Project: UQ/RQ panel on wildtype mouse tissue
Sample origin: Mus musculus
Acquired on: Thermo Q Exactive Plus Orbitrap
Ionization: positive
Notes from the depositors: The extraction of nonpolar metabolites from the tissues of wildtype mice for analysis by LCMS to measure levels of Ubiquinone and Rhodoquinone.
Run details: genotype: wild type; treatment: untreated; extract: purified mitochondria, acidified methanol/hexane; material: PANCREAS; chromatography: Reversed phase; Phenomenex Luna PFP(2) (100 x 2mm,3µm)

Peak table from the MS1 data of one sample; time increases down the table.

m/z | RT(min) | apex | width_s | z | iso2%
914.757 | 2.20 | 2.4e4 | 5 | - | -
797.590 | 2.21 | 7.7e4 | 5 | - | -
942.482 | 2.21 | 4.3e4 | 14 | 1 | -
912.552 | 2.21 | 3.9e4 | 4 | - | -
932.516 | 2.21 | 3.1e4 | 4 | - | -
948.740 | 2.21 | 8.3e4 | 4 | - | -
760.291 | 2.21 | 4.7e4 | 10 | - | -
779.562 | 2.21 | 3.3e4 | 5 | - | -
645.481 | 2.21 | 5.2e4 | 2 | - | -
773.525 | 2.21 | 4.5e4 | 2 | - | -
604.454 | 2.21 | 4.4e4 | 3 | - | -
734.298 | 2.21 | 3.3e4 | 5 | - | -
773.632 | 2.21 | 3.3e4 | 2 | - | -
880.510 | 2.21 | 6.5e4 | 5 | - | -
751.541 | 2.21 | 5.2e4 | 4 | - | -
734.841 | 2.21 | 4.0e4 | 11 | - | -
741.548 | 2.21 | 3.8e4 | 4 | - | -
732.583 | 2.22 | 7.5e4 | 1 | - | -
946.564 | 2.22 | 3.5e4 | 3 | - | -
918.547 | 2.22 | 3.4e4 | 3 | - | -
853.557 | 2.22 | 2.3e4 | 1 | - | -
733.574 | 2.22 | 3.3e4 | 6 | - | -
819.600 | 2.22 | 4.9e4 | 44 | - | -
929.576 | 2.22 | 3.2e4 | 7 | - | -
933.535 | 2.22 | 2.9e4 | 33 | - | -
869.557 | 2.22 | 2.6e4 | 3 | - | -
721.595 | 2.23 | 7.2e4 | 10 | - | -
612.505 | 2.23 | 4.0e4 | 4 | - | -
928.765 | 2.23 | 3.7e4 | 8 | - | -
613.512 | 2.23 | 3.1e4 | 4 | - | -
626.519 | 2.23 | 3.1e4 | 1 | - | -
893.473 | 2.23 | 3.1e4 | 3 | - | -
896.485 | 2.23 | 2.5e4 | 15 | 1 | -
892.486 | 2.24 | 3.6e4 | 2 | - | -
738.560 | 2.24 | 2.6e4 | 2 | - | -
918.536 | 2.24 | 3.2e4 | 1 | - | -
842.573 | 2.24 | 7.5e4 | 21 | - | -
834.238 | 2.24 | 2.7e4 | 4 | - | -
773.624 | 2.24 | 2.6e4 | 1 | - | -
654.550 | 2.24 | 3.2e4 | 122 | - | -
846.557 | 2.24 | 2.9e4 | 2 | - | -
903.564 | 2.25 | 4.0e4 | 9 | - | -
931.513 | 2.25 | 3.8e4 | 14 | - | -
803.538 | 2.25 | 3.8e4 | 1 | - | -
894.472 | 2.25 | 2.6e4 | 2 | - | -
886.548 | 2.25 | 4.5e4 | 18 | - | -
873.576 | 2.25 | 3.1e4 | 2 | - | -
687.199 | 2.26 | 3.0e4 | 29 | - | -
878.571 | 2.27 | 5.0e4 | 2 | - | -
817.682 | 2.27 | 3.8e4 | 1 | - | -
890.620 | 2.27 | 3.7e4 | 2 | - | -
732.568 | 2.27 | 6.2e4 | 2 | - | -
797.584 | 2.27 | 2.9e4 | 5 | - | -
863.545 | 2.28 | 5.2e4 | 3 | - | -
820.609 | 2.28 | 3.3e4 | 2 | - | -
892.481 | 2.28 | 3.1e4 | 9 | - | -
893.445 | 2.28 | 2.5e4 | 1 | - | -
854.583 | 2.29 | 2.8e4 | 3 | - | -
918.547 | 2.29 | 2.5e4 | 3 | - | -
852.523 | 2.29 | 2.5e4 | 2 | - | -
927.520 | 2.29 | 2.3e4 | 5 | - | -
928.581 | 2.29 | 4.1e4 | 3 | - | -
760.873 | 2.30 | 2.8e4 | 1 | - | -
873.565 | 2.30 | 2.7e4 | 2 | - | -
820.584 | 2.30 | 3.0e4 | 2 | - | -
816.687 | 2.30 | 6.8e4 | 8 | - | -
890.621 | 2.30 | 3.5e4 | 1 | - | -
844.604 | 2.30 | 2.6e4 | 4 | - | -
834.255 | 2.30 | 2.5e4 | 2 | - | -
884.541 | 2.31 | 3.4e4 | 2 | - | -
804.555 | 2.31 | 2.7e4 | 3 | - | -
835.603 | 2.31 | 5.7e4 | 2 | - | -
851.555 | 2.31 | 2.5e4 | 2 | - | -
815.698 | 2.32 | 8.0e4 | 2 | - | -
601.514 | 2.32 | 2.6e4 | 14 | - | -
873.575 | 2.32 | 2.8e4 | 1 | - | -
880.485 | 2.33 | 5.8e4 | 3 | - | -
890.592 | 2.33 | 3.4e4 | 1 | - | -
901.547 | 2.33 | 2.4e4 | 10 | - | -
815.679 | 2.33 | 8.0e4 | 2 | - | -
678.475 | 2.33 | 2.5e4 | 55 | - | -
878.559 | 2.33 | 4.2e4 | 1 | - | -
864.543 | 2.33 | 3.2e4 | 2 | - | -
852.531 | 2.33 | 2.5e4 | 3 | - | -
863.551 | 2.34 | 5.6e4 | 3 | - | -
880.512 | 2.34 | 5.0e4 | 2 | - | -
907.596 | 2.35 | 5.8e4 | 2 | - | -
822.547 | 2.35 | 3.2e4 | 11 | 1 | -
809.614 | 2.35 | 4.1e4 | 2 | - | -
864.533 | 2.35 | 2.9e4 | 3 | - | -
749.609 | 2.35 | 4.5e4 | 1 | - | -
933.527 | 2.35 | 2.6e4 | 2 | - | -
820.585 | 2.36 | 3.4e4 | 3 | - | -
834.253 | 2.36 | 2.5e4 | 2 | - | -
882.487 | 2.36 | 2.8e4 | 4 | - | -
844.627 | 2.36 | 2.3e4 | 1 | - | -
890.621 | 2.37 | 3.8e4 | 3 | - | -
893.453 | 2.37 | 3.3e4 | 5 | - | -
816.569 | 2.37 | 4.5e4 | 12 | - | -
912.583 | 2.37 | 3.6e4 | 14 | - | -
